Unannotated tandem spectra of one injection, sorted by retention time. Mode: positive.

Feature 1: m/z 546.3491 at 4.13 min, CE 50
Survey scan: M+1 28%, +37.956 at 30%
Very strong [> 70 %]: m/z 70.0651
Medium [10–30 %]: m/z 70.0515 81.9589 216.2219 253.9664 303.6980 383.0198

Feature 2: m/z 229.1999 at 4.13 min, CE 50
Very strong [> 70 %]: m/z 70.0650

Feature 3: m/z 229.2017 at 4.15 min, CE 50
Very strong [> 70 %]: m/z 70.0650

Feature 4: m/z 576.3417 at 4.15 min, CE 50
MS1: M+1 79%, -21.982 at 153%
Very strong [> 70 %]: m/z 70.0652
Strong [30–70 %]: m/z 87.0832 119.9699 229.1560
Medium [10–30 %]: m/z 72.0807 223.9330

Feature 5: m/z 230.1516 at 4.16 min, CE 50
Very strong [> 70 %]: m/z 70.0651
Strong [30–70 %]: m/z 71.0684

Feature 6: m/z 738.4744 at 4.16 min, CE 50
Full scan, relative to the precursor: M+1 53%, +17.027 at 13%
Very strong [> 70 %]: m/z 228.4173
Strong [30–70 %]: m/z 213.1232
Medium [10–30 %]: m/z 94.8150 99.4409 116.0708 130.4822

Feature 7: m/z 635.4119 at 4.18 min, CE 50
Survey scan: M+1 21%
Very strong [> 70 %]: m/z 72.0808 86.0964 225.1610 242.1867
Strong [30–70 %]: m/z 70.0651 84.0810 115.0682 151.1126 185.1667 226.1617 243.1906 445.9850
Medium [10–30 %]: m/z 183.8008

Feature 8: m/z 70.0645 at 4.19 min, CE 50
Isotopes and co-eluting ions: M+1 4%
Very strong [> 70 %]: m/z 70.0650
Weak [≤ 10 %]: m/z 41.0385 43.0541 68.0493

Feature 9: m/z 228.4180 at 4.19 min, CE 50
Very strong [> 70 %]: m/z 70.0650

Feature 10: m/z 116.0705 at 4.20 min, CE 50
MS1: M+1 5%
Very strong [> 70 %]: m/z 70.0650
Medium [10–30 %]: m/z 116.0705

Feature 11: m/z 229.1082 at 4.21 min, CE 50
Very strong [> 70 %]: m/z 70.0650

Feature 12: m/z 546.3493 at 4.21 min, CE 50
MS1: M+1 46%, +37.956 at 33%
Very strong [> 70 %]: m/z 70.0651 228.4246
Medium [10–30 %]: m/z 71.9390 233.8694

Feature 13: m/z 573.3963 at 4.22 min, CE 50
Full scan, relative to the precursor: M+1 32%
Very strong [> 70 %]: m/z 225.1611 242.1865
Strong [30–70 %]: m/z 70.0649 84.0807 85.0403 86.0964 91.9782 309.7465

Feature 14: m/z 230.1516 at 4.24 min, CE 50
Very strong [> 70 %]: m/z 70.0650
Strong [30–70 %]: m/z 71.0683

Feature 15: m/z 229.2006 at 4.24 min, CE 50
Very strong [> 70 %]: m/z 70.0650

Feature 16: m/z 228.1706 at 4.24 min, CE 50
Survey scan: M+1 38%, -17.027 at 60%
Very strong [> 70 %]: m/z 70.0650
Weak [≤ 10 %]: m/z 211.1441

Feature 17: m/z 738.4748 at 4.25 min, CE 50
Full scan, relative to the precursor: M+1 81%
Very strong [> 70 %]: m/z 213.1231 555.1410
Strong [30–70 %]: m/z 96.8865 106.1466 584.6115

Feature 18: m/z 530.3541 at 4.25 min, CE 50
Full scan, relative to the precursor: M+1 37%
Very strong [> 70 %]: m/z 70.0651
Strong [30–70 %]: m/z 58.9018 124.9501 132.8268 202.1798 396.8696 402.7401

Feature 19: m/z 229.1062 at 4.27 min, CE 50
Very strong [> 70 %]: m/z 70.0650

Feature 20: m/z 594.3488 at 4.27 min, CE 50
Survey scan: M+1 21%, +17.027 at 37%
Very strong [> 70 %]: m/z 228.4252
Medium [10–30 %]: m/z 70.0651 73.6878 95.8514 120.3091 157.4476 199.5724 228.3327 228.3845 228.4751 263.1387 322.8005

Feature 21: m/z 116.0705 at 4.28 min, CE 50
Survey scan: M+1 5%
Very strong [> 70 %]: m/z 70.0651
Medium [10–30 %]: m/z 116.0706

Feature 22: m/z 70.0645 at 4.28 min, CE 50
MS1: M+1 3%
Very strong [> 70 %]: m/z 70.0651
Weak [≤ 10 %]: m/z 41.0385 43.0541 68.0493

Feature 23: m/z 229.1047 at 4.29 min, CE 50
Very strong [> 70 %]: m/z 70.0650

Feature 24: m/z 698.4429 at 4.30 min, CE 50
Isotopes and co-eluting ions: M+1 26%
Very strong [> 70 %]: m/z 228.4174
Weak [≤ 10 %]: m/z 75.7598 78.6473 102.7755 127.0864 240.3907 576.1418

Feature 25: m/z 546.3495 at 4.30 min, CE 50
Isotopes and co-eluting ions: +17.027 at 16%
Very strong [> 70 %]: m/z 70.0651
Strong [30–70 %]: m/z 91.0582 252.1735
Medium [10–30 %]: m/z 197.9808

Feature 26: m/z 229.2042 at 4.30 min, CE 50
Very strong [> 70 %]: m/z 70.0650

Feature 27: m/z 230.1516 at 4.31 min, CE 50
Very strong [> 70 %]: m/z 70.0650
Strong [30–70 %]: m/z 71.0683

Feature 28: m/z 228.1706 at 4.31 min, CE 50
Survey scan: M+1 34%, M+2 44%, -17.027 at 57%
Very strong [> 70 %]: m/z 70.0650

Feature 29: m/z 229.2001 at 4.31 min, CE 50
Very strong [> 70 %]: m/z 70.0650

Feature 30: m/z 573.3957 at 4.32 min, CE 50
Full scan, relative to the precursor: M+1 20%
Very strong [> 70 %]: m/z 225.1600 242.1859
Strong [30–70 %]: m/z 70.0652 84.0808 85.0397 86.0968 125.1583 141.1019
Medium [10–30 %]: m/z 443.9744

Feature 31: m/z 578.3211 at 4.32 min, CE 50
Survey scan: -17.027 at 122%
Very strong [> 70 %]: m/z 228.4324
Strong [30–70 %]: m/z 70.0651 228.3871
Medium [10–30 %]: m/z 61.6332 74.9926 77.4812 88.6433 95.1611 99.2851 112.5184 161.4866

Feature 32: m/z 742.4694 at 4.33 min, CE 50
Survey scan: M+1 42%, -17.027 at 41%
Very strong [> 70 %]: m/z 228.4180
Medium [10–30 %]: m/z 183.7220 311.1902 437.4334
Weak [≤ 10 %]: m/z 155.9878

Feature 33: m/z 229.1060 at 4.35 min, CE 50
Very strong [> 70 %]: m/z 70.0650

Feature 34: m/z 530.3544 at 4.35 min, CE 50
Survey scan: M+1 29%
Very strong [> 70 %]: m/z 70.0651
Strong [30–70 %]: m/z 86.0959 150.1423 156.9332

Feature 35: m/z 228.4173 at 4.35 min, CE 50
Very strong [> 70 %]: m/z 70.0650

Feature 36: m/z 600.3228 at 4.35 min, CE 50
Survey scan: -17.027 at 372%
Very strong [> 70 %]: m/z 70.0651
Medium [10–30 %]: m/z 102.8603 127.9691 229.1559

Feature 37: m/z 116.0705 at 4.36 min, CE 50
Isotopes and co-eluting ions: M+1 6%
Very strong [> 70 %]: m/z 70.0651
Medium [10–30 %]: m/z 116.0706

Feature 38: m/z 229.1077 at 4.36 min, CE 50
Very strong [> 70 %]: m/z 70.0650

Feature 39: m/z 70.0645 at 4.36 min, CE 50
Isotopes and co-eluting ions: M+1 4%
Very strong [> 70 %]: m/z 70.0650
Weak [≤ 10 %]: m/z 41.0385 43.0542 68.0494

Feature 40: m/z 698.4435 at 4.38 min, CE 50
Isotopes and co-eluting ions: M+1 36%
Very strong [> 70 %]: m/z 127.0866 155.0814 225.1599
Strong [30–70 %]: m/z 187.1086

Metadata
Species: Escherichia coli
Acquired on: Thermo Orbitrap Exploris 240
Run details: time: 4 h; material: culture supernatant; dose: 4x MIC; strain: clinical isolate
Dataset: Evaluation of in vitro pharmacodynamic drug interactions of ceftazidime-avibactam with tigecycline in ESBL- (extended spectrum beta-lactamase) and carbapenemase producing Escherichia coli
